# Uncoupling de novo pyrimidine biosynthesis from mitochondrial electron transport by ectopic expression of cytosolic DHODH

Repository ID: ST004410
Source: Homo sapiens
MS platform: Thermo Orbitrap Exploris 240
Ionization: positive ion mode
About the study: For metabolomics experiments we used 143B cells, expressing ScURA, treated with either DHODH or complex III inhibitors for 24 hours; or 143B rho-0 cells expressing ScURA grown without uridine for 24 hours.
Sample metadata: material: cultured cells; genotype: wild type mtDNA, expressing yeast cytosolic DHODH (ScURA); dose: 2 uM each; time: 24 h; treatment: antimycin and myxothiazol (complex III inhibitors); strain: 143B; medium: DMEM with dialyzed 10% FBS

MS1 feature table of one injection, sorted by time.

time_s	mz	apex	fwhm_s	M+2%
150	122.096	5.0e5	4	-
150	261.121	4.9e5	10	-
150	192.069	4.9e5	3	-
150	253.128	4.7e5	3	-
150	209.102	4.5e5	3	-
150	326.208	4.4e5	4	-
150	188.092	4.3e5	3	-
150	294.145	4.0e5	3	-
150	116.107	3.8e5	4	-
150	250.129	3.8e5	3	-
150	223.108	3.4e5	3	-
150	369.213	3.3e5	3	-
150	228.159	3.3e5	4	-
150	244.154	3.2e5	4	-
150	69.045	3.2e5	3	-
150	204.087	3.1e5	3	-
150	247.111	3.0e5	3	-
150	176.038	3.0e5	3	-
150	198.112	3.0e5	4	-
150	132.102	3.0e5	4	-
150	274.274	2.8e5	7	-
150	166.086	2.8e5	4	-
150	147.076	2.8e5	4	-
150	295.165	2.7e5	4	-
150	172.097	2.7e5	6	-
150	218.139	2.7e5	3	-
150	237.123	2.6e5	3	-
150	343.198	2.6e5	3	-
150	246.170	2.5e5	3	-
150	286.176	2.5e5	3	-
150	214.107	2.5e5	6	-
150	217.155	2.4e5	5	-
150	212.128	2.4e5	3	-
150	245.099	2.3e5	4	-
150	414.333	2.2e5	3	-
150	91.054	2.1e5	25	-
150	314.181	2.1e5	3	-
150	509.185	2.1e5	4	-
150	228.123	2.1e5	4	-
150	334.295	2.0e5	6	-
150	89.071	2.0e5	4	-
150	190.053	2.0e5	4	-
150	243.134	2.0e5	4	-
150	357.213	1.8e5	3	-
150	263.096	1.8e5	4	-
150	280.129	1.8e5	4	-
150	144.066	1.8e5	3	-
150	269.161	1.7e5	4	-
150	258.170	1.7e5	4	-
150	219.076	1.7e5	3	-
150	330.203	1.6e5	4	-
150	171.102	1.6e5	4	-
150	180.065	1.5e5	3	-
150	311.185	1.5e5	4	-
150	300.156	1.5e5	3	-
150	342.203	1.5e5	4	-
150	97.040	1.5e5	6	-
150	206.139	1.5e5	3	-
150	152.107	1.5e5	3	-
150	209.154	1.4e5	5	-
150	373.208	1.4e5	4	-
150	274.140	1.3e5	4	-
150	316.285	1.3e5	6	-
150	214.144	1.3e5	3	-
150	392.218	1.3e5	5	-
150	180.102	1.3e5	4	-
150	168.102	1.3e5	4	-
150	142.086	1.2e5	5	-
150	217.107	1.2e5	49	-
150	186.076	1.2e5	3	-
150	200.128	1.2e5	4	-
150	302.150	1.2e5	4	-
150	126.091	1.2e5	4	-
150	154.086	1.2e5	6	-
150	222.112	1.1e5	5	-
150	158.081	1.1e5	6	-
150	231.170	1.1e5	3	-
150	216.123	1.1e5	4	-
150	187.144	1.1e5	4	-
150	182.118	1.1e5	4	-
150	83.060	1.1e5	68	-
150	186.112	1.1e5	4	-
150	230.139	1.1e5	6	-
150	232.118	1.1e5	4	-
150	183.102	1.0e5	6	-
150	86.097	1.0e5	5	-
150	98.060	9.2e4	11	-
150	196.095	8.9e4	12	-
150	113.071	8.8e4	6	-
150	257.150	8.4e4	5	-
150	227.128	8.1e4	5	-
150	402.358	7.9e4	11	-
150	128.071	7.6e4	6	-
150	187.096	7.4e4	6	-
150	76.075	7.4e4	6	-
150	169.086	7.3e4	4	-
150	91.055	7.3e4	25	-
150	342.212	7.1e4	71	-
150	315.301	7.0e4	13	-
150	182.081	7.0e4	5	-
150	173.080	6.8e4	6	-
150	318.155	6.7e4	4	-
150	191.091	6.7e4	6	-
150	342.373	6.4e4	6	-
150	199.096	6.2e4	6	-
150	244.118	6.2e4	4	-
150	112.076	6.1e4	16	-
150	285.181	6.1e4	6	-
151	190.107	6.6e5	19	-
151	139.050	5.8e5	4	-
151	478.108	4.2e5	4	-
151	398.129	2.7e5	4	-
151	282.142	1.7e5	4	-
151	252.109	1.5e5	4	-
151	217.118	1.1e5	4	-
151	116.071	1.1e5	20	-
152	194.085	7.1e5	11	-
152	150.055	4.1e5	7	-
153	284.295	6.1e4	32	-
154	203.103	7.1e4	7	-
155	156.102	2.0e5	9	-
155	174.112	2.0e5	11	-
155	128.954	1.8e5	10	-
155	212.033	1.0e5	12	-
156	304.291	1.2e5	11	-
156	256.059	7.0e4	16	-
157	304.289	1.3e5	21	-
157	90.055	8.0e4	9	-
158	156.981	1.4e5	69	-
158	76.075	6.1e4	19	-
162	232.154	6.4e5	11	-
163	377.146	1.1e5	15	-
164	362.059	1.1e5	21	-
165	184.097	9.2e5	6	-
165	90.055	1.9e5	6	-
166	194.085	8.4e5	9	-
166	304.074	1.6e5	23	-
166	331.002	7.8e4	168	-
166	440.359	7.2e4	56	-
167	480.232	1.3e5	13	-
167	260.072	7.3e4	13	-
168	505.175	4.1e5	13	-
168	475.170	2.9e5	19	-
168	242.092	1.5e5	11	-
168	242.106	1.1e5	7	-
168	246.114	1.0e5	16	-
168	581.170	8.4e4	11	-
168	60.525	7.0e4	9	-
169	716.262	8.5e4	10	-
169	405.200	6.9e4	18	-
169	399.128	6.5e4	5	-
169	573.147	6.4e4	17	-
169	289.237	6.1e4	22	-
170	483.193	1.1e6	9	-
170	184.097	1.0e6	5	-
170	264.082	6.9e5	23	-
170	195.123	6.7e5	6	-
170	90.055	2.3e5	9	-
170	98.024	1.6e5	14	-
170	499.167	1.3e5	8	-
170	396.332	1.3e5	273	-
170	694.281	8.6e4	10	-
170	702.304	7.5e4	7	-
170	521.149	7.2e4	9	-
171	220.111	9.9e5	10	-
171	258.074	8.9e5	15	-
171	220.112	8.5e5	14	-
171	220.125	8.0e5	18	-
171	453.188	7.3e5	17	6
171	190.107	5.9e5	6	-
171	220.109	3.3e5	15	-
171	220.129	2.8e5	10	-
171	323.181	1.4e5	12	-
171	150.112	1.1e5	21	-
171	226.926	1.0e5	15	-
171	724.286	9.6e4	11	-
171	435.177	8.4e4	19	-
171	174.128	8.0e4	21	-
172	506.178	9.3e4	12	-
172	372.223	7.6e4	36	-
172	221.115	5.1e5	15	-
172	220.105	1.7e5	10	-
172	220.147	6.4e4	12	-
173	242.109	1.2e5	10	-
173	304.312	9.7e4	14	-
174	195.123	6.8e5	41	-
174	327.106	8.5e4	8	-
174	280.056	7.7e4	20	-
175	306.122	1.4e5	15	-
175	220.136	1.1e5	4	-
175	132.066	9.0e4	17	-
175	242.093	8.3e4	7	-
176	194.085	8.5e5	15	-
176	220.112	5.4e5	6	-
176	349.060	8.4e4	8	-
176	149.023	6.1e4	26	-
178	133.086	6.2e4	58	-
179	182.056	8.9e4	11	-
179	304.290	7.0e4	15	-
179	242.284	6.5e4	34	-
180	103.087	5.3e5	4	-
180	98.071	2.3e5	4	-
180	101.071	1.4e5	6	-
180	205.118	7.3e4	16	-
181	276.269	6.1e4	30	-
182	268.104	5.7e5	14	-
183	413.266	8.0e4	34	-
184	128.954	1.5e5	29	-
184	296.052	6.2e4	22	-
185	212.033	8.1e4	29	-
185	304.312	7.4e4	12	-
185	200.092	6.3e4	31	-
186	62.982	6.5e4	32	-
187	375.099	3.2e5	19	-
188	208.064	1.4e5	18	-
188	246.145	1.1e5	28	-
189	314.092	7.4e4	17	-
190	397.081	1.1e5	19	-
191	194.085	7.9e5	6	-
194	136.062	2.1e5	16	-
194	96.044	1.0e5	13	-
196	194.085	8.7e5	5	-
196	271.075	3.4e5	37	-
200	146.118	1.7e5	16	-
200	114.066	8.5e4	15	-
201	250.043	1.1e5	26	-
203	167.090	1.1e6	9	-
203	230.248	3.6e5	40	-
203	115.087	1.3e5	10	-
203	212.099	1.1e5	6	-
203	166.081	8.6e4	7	-
204	277.126	7.0e4	12	-
205	315.159	6.7e4	46	-
207	337.147	8.3e4	22	-
207	205.047	6.9e4	10	-
207	214.051	6.1e4	13	-
208	263.110	1.7e5	16	-
208	400.161	8.1e4	11	-
209	192.069	1.2e5	12	-
210	294.155	1.6e5	19	-
210	167.083	1.6e5	5	-
211	132.102	7.5e5	6	-
211	190.107	6.3e5	38	-
211	212.088	7.2e4	18	-
211	252.049	7.0e4	13	-
212	241.128	1.6e5	14	-
213	131.049	3.2e5	5	-
213	166.056	8.8e4	4	-
213	548.136	7.9e4	12	-
213	251.054	7.2e4	14	-
214	397.111	1.9e5	17	-
214	361.075	1.5e5	28	-
214	572.163	6.3e4	9	-
214	178.123	6.2e4	19	-
215	421.138	2.5e5	13	-
215	212.089	1.1e5	32	-
215	332.170	2.4e5	12	-
215	207.113	2.0e5	14	-
215	406.207	1.0e5	9	-
215	478.255	7.3e4	17	-
215	367.198	7.3e4	21	-
215	315.301	7.1e4	34	-
215	341.182	6.2e4	25	-
216	188.068	6.7e5	13	-
216	166.080	4.5e5	12	-
216	166.093	2.7e5	7	-
216	186.076	1.4e5	35	-
216	556.364	1.3e5	20	-
216	184.118	1.3e5	14	-
216	330.009	1.1e5	13	-
216	178.006	1.0e5	18	-
216	263.033	7.9e4	11	-
216	119.070	7.5e4	21	-
216	219.033	6.7e4	18	-
216	91.054	6.3e4	12	-
217	149.060	9.9e5	8	-
217	167.083	5.0e5	7	-
217	237.087	4.7e5	15	-
217	190.086	4.4e5	15	-
217	101.071	4.2e5	5	-
217	405.222	1.5e5	19	-
217	240.144	1.3e5	7	-
217	552.164	1.2e5	10	-
217	168.069	8.5e4	10	-
217	684.203	8.5e4	28	-
217	459.286	8.1e4	16	-
217	758.570	7.5e4	20	-
218	219.098	1.0e6	9	-
218	259.069	2.3e5	14	-
218	204.042	9.9e4	9	-
218	389.081	6.6e4	10	-
219	103.054	5.1e5	15	-
219	131.049	4.8e5	12	-
219	203.103	3.9e5	19	-
219	107.049	2.3e5	12	-
219	353.147	1.2e5	15	-
219	506.116	1.0e5	12	-
219	121.078	8.9e4	11	-
219	226.927	8.5e4	19	-
219	244.064	7.9e4	20	-
219	330.060	7.9e4	16	-
220	166.090	7.4e5	7	-
220	166.092	4.0e5	12	-
220	166.078	2.3e5	11	-
220	371.193	1.6e5	19	-
220	482.089	8.8e4	7	-
220	331.165	7.5e4	9	-
221	210.050	1.1e6	9	-
221	190.107	9.3e5	10	-
221	404.218	7.2e5	18	-
221	377.174	1.7e5	17	-
221	295.028	1.5e5	11	-
221	315.165	7.3e4	13	-
221	148.076	6.9e4	16	-
221	220.925	6.7e4	13	-
221	77.039	6.3e4	7	-
222	167.084	4.6e5	7	8
222	387.085	1.8e5	5	-
222	319.055	1.8e5	18	-
222	384.177	1.2e5	18	-
222	409.067	1.1e5	15	-
222	732.554	1.1e5	20	-
222	98.071	6.9e4	6	-
222	304.060	6.7e4	43	-
223	193.095	1.8e5	117	-
223	213.095	1.2e5	36	-
223	446.052	7.3e4	16	-
223	167.094	6.9e4	8	-
224	86.096	1.1e6	7	-
224	166.082	7.3e5	6	-
224	212.102	9.1e4	20	-
224	548.297	6.5e4	18	-
225	187.108	4.2e5	11	-
225	107.967	1.2e5	17	-
226	130.050	5.4e5	8	-
226	258.991	1.2e5	16	-
226	166.057	8.8e4	16	-
227	470.079	8.2e4	17	-
228	228.098	1.9e5	28	-
229	161.092	1.2e5	17	-
229	221.092	6.8e4	19	-
232	130.050	8.8e5	6	-
232	85.076	4.0e5	4	-
232	103.087	2.8e5	4	-
234	187.108	7.1e5	10	-
235	174.014	5.9e5	8	-
237	130.050	1.0e6	7	-
237	112.051	9.3e4	16	-
239	325.038	4.0e5	32	-
239	85.076	2.5e5	4	-
239	132.107	1.8e5	5	-
239	103.087	1.7e5	4	-
239	476.063	1.2e5	23	-
240	217.118	2.7e5	43	-
241	190.107	8.5e5	6	-
241	174.014	6.3e5	7	-
241	195.123	6.2e5	36	-
241	303.056	3.9e5	27	-
241	130.159	2.4e5	6	-
241	84.044	1.0e5	28	-
241	131.053	6.9e4	32	-
241	189.087	4.1e5	13	-
241	536.126	1.2e5	23	-
241	454.081	8.0e4	21	-
244	383.218	8.4e4	71	-
245	190.107	8.2e5	5	-
245	98.071	4.2e5	4	-
245	101.071	3.6e5	4	-
245	184.060	2.3e5	21	-
245	200.237	1.8e5	43	-
245	129.102	1.3e5	14	-
245	112.087	1.3e5	4	-
245	115.087	8.5e4	8	-
245	310.140	6.8e4	47	-
245	269.161	6.8e4	48	-
247	370.234	9.7e5	47	-
248	189.087	7.5e5	7	-
248	385.102	3.4e5	34	-
248	257.053	2.7e5	31	-
248	263.061	1.4e5	31	-
248	307.185	1.0e5	31	-
248	452.168	9.2e4	31	-
248	132.121	7.7e4	20	-
249	190.107	9.4e5	6	-
249	184.060	2.5e5	6	-
249	132.092	1.2e5	5	-
249	444.271	9.3e4	43	-
249	471.206	6.7e4	16	-
250	202.071	1.4e5	27	-
250	350.192	1.3e5	18	-
250	205.126	1.0e5	20	-
250	87.093	8.9e4	12	-
250	327.166	6.4e4	22	-
251	132.099	8.2e5	8	-
251	132.110	1.8e5	7	-
251	132.095	1.6e5	12	-
251	212.090	1.4e5	13	-
251	132.080	1.2e5	12	-
251	201.087	1.2e5	17	-
251	132.092	1.1e5	8	-
